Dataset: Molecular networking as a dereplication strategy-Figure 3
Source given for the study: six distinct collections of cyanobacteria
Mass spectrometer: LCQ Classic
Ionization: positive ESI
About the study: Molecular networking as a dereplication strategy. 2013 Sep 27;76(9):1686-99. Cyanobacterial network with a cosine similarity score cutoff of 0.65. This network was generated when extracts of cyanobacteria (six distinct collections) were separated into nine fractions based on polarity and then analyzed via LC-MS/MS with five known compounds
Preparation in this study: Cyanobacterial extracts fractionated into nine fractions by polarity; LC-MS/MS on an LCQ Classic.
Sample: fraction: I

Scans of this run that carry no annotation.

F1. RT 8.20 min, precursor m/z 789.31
mz: 544.92,627.14,645.29,663.21,681.20,699.25,717.17,735.16,753.24,771.19
Relative: 108,144,255,316,620,1000,426,529,602,416

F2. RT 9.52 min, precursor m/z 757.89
mz: 298.46,306.77,321.51,341.93,344.64,354.77,358.36,367.52,428.79,502.76
Relative: 1000,87,315,87,98,152,284,86,333,268

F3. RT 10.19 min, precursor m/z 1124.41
mz: 752.96,778.95,879.49,881.26,979.32,1062.29,1080.37,1096.39,1106.36,1124.41
Relative: 49,91,73,61,48,113,1000,81,144,260

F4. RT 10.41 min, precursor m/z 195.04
mz: 88.80,132.72,137.92,138.87,152.92,194.97
Relative: 64,124,1000,55,11,181

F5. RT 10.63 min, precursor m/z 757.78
mz: 266.84,298.51,321.49,324.90,358.47,367.63,381.72,428.68,502.78,631.40
Relative: 199,1000,463,83,266,279,110,422,604,99

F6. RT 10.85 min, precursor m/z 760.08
mz: 298.61,299.61,321.40,354.82,359.55,381.82,428.78,429.74,503.65,504.90
Relative: 1000,596,526,299,296,340,495,555,291,469

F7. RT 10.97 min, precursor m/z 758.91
mz: 266.85,282.57,297.70,298.52,299.51,321.54,358.49,381.34,428.75,502.77
Relative: 289,193,214,1000,305,667,503,200,770,500

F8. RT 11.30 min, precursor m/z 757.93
mz: 266.78,298.54,305.96,321.48,358.64,367.48,381.50,414.80,428.76,502.72
Relative: 260,1000,164,402,299,219,153,199,283,392

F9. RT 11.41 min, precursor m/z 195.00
mz: 88.06,88.88,105.41,132.66,137.87,138.91,150.79,176.91,178.30,194.90
Relative: 24,30,14,122,1000,87,35,46,32,121

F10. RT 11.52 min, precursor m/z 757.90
mz: 282.72,298.55,321.08,321.73,354.78,358.42,381.33,414.85,428.68,502.76
Relative: 226,1000,154,188,192,406,268,237,460,513

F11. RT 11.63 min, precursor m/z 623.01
mz: 240.90,262.00,362.00,476.46,486.46,503.07,623.33
Relative: 158,488,1000,22,81,219,373

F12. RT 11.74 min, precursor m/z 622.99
mz: 240.92,261.90,274.85,361.92,523.21,527.90,578.81,623.09
Relative: 239,515,48,1000,69,184,129,328

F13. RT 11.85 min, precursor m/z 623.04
mz: 261.82,295.01,317.77,361.94,509.86,530.38,533.56,559.00,562.62,565.08
Relative: 908,101,162,1000,80,276,114,121,88,185

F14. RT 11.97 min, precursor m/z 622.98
mz: 192.13,200.97,261.74,361.87,416.42,549.14,563.23,565.36,578.39,591.60
Relative: 253,141,1000,865,99,417,215,288,121,100

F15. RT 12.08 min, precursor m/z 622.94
mz: 261.81,361.95,462.76,467.24,553.52,562.51,591.17,604.33
Relative: 79,1000,49,171,92,95,117,63

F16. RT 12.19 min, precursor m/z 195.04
mz: 88.78,109.49,129.56,132.76,137.87,138.91,152.83,162.84,176.87,194.87
Relative: 139,44,17,191,1000,139,18,42,71,178

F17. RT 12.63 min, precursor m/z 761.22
mz: 298.53,300.41,473.80,635.17,653.17,671.14,689.32,707.09,725.25,743.25
Relative: 305,485,284,609,332,901,899,414,1000,796

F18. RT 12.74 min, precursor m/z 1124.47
mz: 779.16,880.87,948.29,992.29,1060.21,1062.42,1080.38,1096.35,1106.29,1124.29
Relative: 112,61,66,153,165,58,1000,96,409,323

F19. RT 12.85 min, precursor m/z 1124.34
mz: 721.21,779.39,981.28,992.15,1060.34,1062.38,1080.31,1096.39,1106.16,1124.36
Relative: 55,43,43,108,137,85,1000,140,188,192

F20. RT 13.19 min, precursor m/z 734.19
mz: 327.03,497.97,515.87,522.89,555.03,573.00,620.18,698.19,706.04,716.12
Relative: 86,97,78,69,194,85,51,310,127,1000

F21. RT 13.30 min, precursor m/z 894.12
mz: 320.99,533.20,534.24,664.19,665.21,756.78,764.36,872.75,875.28,876.26
Relative: 213,1000,363,155,212,129,156,145,327,260

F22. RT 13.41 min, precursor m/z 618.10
mz: 293.54,575.30,580.51,582.15,599.56,600.26
Relative: 149,573,1000,422,587,303

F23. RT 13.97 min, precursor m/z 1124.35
mz: 779.10,881.20,981.27,992.28,1060.24,1062.32,1080.31,1096.30,1106.37,1124.31
Relative: 63,53,52,126,71,82,1000,78,146,338

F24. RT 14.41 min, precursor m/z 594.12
mz: 255.88,256.87,367.82,520.15,576.09,594.44
Relative: 134,295,187,89,1000,256

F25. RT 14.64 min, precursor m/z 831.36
mz: 500.02,540.09,583.02,613.07,627.09,698.20,734.07,797.22,813.12,814.15
Relative: 306,455,630,1000,743,497,699,277,315,444

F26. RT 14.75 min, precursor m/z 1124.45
mz: 779.01,979.37,981.28,992.29,1025.12,1062.39,1080.32,1096.48,1106.33,1124.33
Relative: 46,47,32,144,36,44,1000,149,182,236

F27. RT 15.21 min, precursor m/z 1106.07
mz: 400.04,502.04,570.94,783.17,910.40,958.28,967.11,1054.09,1072.34,1088.19
Relative: 92,133,411,1000,155,372,207,134,381,227

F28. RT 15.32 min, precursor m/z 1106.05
mz: 468.22,502.28,731.17,783.01,823.06,835.78,958.23,967.10,989.14,1088.26
Relative: 395,340,541,1000,715,391,531,404,334,516

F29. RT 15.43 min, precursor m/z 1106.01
mz: 415.28,496.02,502.10,717.01,731.24,783.25,836.02,910.29,1072.13,1088.29
Relative: 268,319,255,478,393,1000,504,351,380,412

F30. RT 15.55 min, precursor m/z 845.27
mz: 396.86,500.02,553.97,627.12,712.11,746.22,748.05,801.28,809.13,827.14
Relative: 298,204,188,1000,201,272,282,154,182,170

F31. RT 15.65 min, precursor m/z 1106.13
mz: 502.07,571.09,714.22,716.80,757.15,783.21,910.13,958.19,967.20,1088.25
Relative: 278,176,120,150,188,1000,127,133,380,148

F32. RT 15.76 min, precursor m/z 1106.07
mz: 716.90,783.13,823.07,835.98,910.15,958.30,967.35,1072.38,1088.37,1105.74
Relative: 388,1000,250,372,513,567,210,321,306,168

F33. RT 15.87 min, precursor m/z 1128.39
mz: 755.33,783.21,867.27,967.27,980.33,983.29,1029.28,1084.34,1094.32,1128.33
Relative: 83,1000,399,123,321,112,365,513,98,146

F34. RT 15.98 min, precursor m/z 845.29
mz: 396.86,554.09,627.12,641.05,712.13,746.12,748.12,801.15,811.20,827.23
Relative: 240,264,1000,244,342,280,373,236,256,241

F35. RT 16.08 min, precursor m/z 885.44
mz: 507.17,525.23,526.18,595.25,674.21,771.34,772.36,799.29,867.39,885.32
Relative: 80,199,76,24,27,170,83,72,57,1000

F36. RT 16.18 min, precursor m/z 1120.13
mz: 516.20,585.04,643.99,731.22,745.45,797.19,924.14,972.27,981.33,1086.29
Relative: 273,349,278,214,240,1000,215,414,470,275

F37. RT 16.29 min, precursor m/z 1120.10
mz: 516.16,585.01,731.04,797.14,837.08,924.14,953.29,972.22,981.28,1102.19
Relative: 287,269,458,1000,403,384,159,601,328,538

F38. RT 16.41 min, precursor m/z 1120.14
mz: 516.42,629.13,728.14,745.09,797.20,924.40,953.16,972.19,981.36,1102.34
Relative: 120,190,133,200,1000,128,136,211,132,239

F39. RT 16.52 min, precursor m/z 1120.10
mz: 728.09,731.16,745.03,797.10,837.18,859.04,953.21,972.20,981.21,1102.04
Relative: 275,379,456,1000,413,287,265,385,502,329

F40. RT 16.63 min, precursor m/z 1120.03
mz: 516.18,728.19,731.01,797.14,837.06,924.25,972.10,981.06,1086.38,1102.27
Relative: 433,306,218,1000,219,230,255,318,262,465

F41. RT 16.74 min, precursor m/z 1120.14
mz: 516.10,731.02,797.06,836.96,850.19,924.14,972.21,981.22,1086.32,1102.15
Relative: 275,147,1000,123,130,127,353,382,137,317

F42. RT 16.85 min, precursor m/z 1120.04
mz: 513.94,516.03,728.17,731.09,797.14,924.38,972.33,981.26,1086.13,1102.31
Relative: 201,304,431,293,1000,614,366,343,343,253

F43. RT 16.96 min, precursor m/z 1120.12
mz: 460.82,516.03,711.25,797.17,837.20,850.14,924.24,972.13,981.24,1000.28
Relative: 146,310,164,1000,167,170,167,583,446,190

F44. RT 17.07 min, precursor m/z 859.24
mz: 411.00,514.02,556.19,568.12,641.11,726.12,760.18,815.22,825.19,841.20
Relative: 342,166,158,193,1000,191,203,147,179,187

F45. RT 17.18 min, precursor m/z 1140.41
mz: 795.11,881.30,992.32,1041.32,1078.31,1094.38,1096.36,1112.39,1122.33,1140.39
Relative: 46,33,69,26,78,107,1000,54,216,146

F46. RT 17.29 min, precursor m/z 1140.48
mz: 795.21,881.35,992.27,997.24,1078.29,1094.43,1096.36,1112.31,1122.30,1140.40
Relative: 53,53,65,32,96,170,1000,88,130,240

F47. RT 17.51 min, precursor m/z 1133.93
mz: 520.06,668.20,752.52,910.38,1066.47,1069.53,1088.99,1089.82,1116.40,1134.05
Relative: 186,286,866,1000,187,112,979,167,62,820

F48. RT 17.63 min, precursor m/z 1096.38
mz: 751.14,851.25,853.12,953.32,964.37,1050.37,1052.35,1068.31,1078.26,1096.30
Relative: 84,43,34,46,83,35,1000,134,151,249

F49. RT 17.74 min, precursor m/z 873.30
mz: 424.87,528.13,570.10,582.01,643.00,655.14,656.15,776.08,837.29,855.24
Relative: 225,256,186,253,179,1000,190,267,226,177

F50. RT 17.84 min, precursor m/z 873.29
mz: 396.99,424.91,514.00,570.15,582.09,655.08,740.12,774.15,829.18,855.20
Relative: 148,253,200,176,182,1000,180,153,186,162

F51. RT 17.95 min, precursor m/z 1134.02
mz: 345.89,530.15,797.32,811.36,938.34,966.63,1017.26,1100.68,1116.10,1134.27
Relative: 222,255,708,327,199,1000,518,215,224,214

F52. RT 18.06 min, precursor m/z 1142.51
mz: 797.13,881.19,994.34,1022.37,1096.33,1098.38,1108.42,1114.14,1124.31,1142.32
Relative: 68,45,210,59,78,1000,46,76,175,709

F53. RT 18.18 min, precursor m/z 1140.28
mz: 795.15,992.30,997.19,1078.15,1092.38,1094.30,1096.33,1112.28,1122.33,1140.46
Relative: 55,74,40,49,39,60,1000,112,171,93

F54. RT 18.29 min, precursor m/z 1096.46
mz: 851.19,853.24,964.23,997.25,1034.38,1050.37,1052.34,1068.30,1078.33,1096.32
Relative: 35,25,57,26,39,47,1000,128,144,353

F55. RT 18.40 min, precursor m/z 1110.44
mz: 765.25,865.24,967.22,978.25,1011.13,1038.28,1066.34,1082.30,1092.29,1110.34
Relative: 45,45,37,90,35,43,1000,154,171,393

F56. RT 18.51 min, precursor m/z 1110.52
mz: 765.16,865.23,867.24,978.36,1011.23,1038.39,1066.34,1082.31,1092.32,1110.29
Relative: 32,45,35,101,28,37,1000,130,136,477

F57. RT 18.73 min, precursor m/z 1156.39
mz: 721.16,801.06,967.24,983.34,1008.39,1011.28,1036.39,1112.37,1138.36,1156.41
Relative: 41,44,64,143,347,65,122,1000,96,599

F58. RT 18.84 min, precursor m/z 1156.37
mz: 895.26,964.48,983.32,992.37,1008.41,1011.30,1036.40,1111.76,1112.41,1156.37
Relative: 48,51,150,42,280,64,80,40,1000,614

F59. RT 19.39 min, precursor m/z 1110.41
mz: 765.26,865.30,967.25,978.30,1038.47,1048.41,1066.34,1082.30,1092.28,1110.38
Relative: 46,56,42,44,33,44,1000,92,125,192

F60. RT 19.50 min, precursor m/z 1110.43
mz: 765.23,867.28,923.38,967.25,978.28,1048.28,1066.33,1082.33,1092.33,1110.39
Relative: 50,31,36,42,47,69,1000,49,135,152
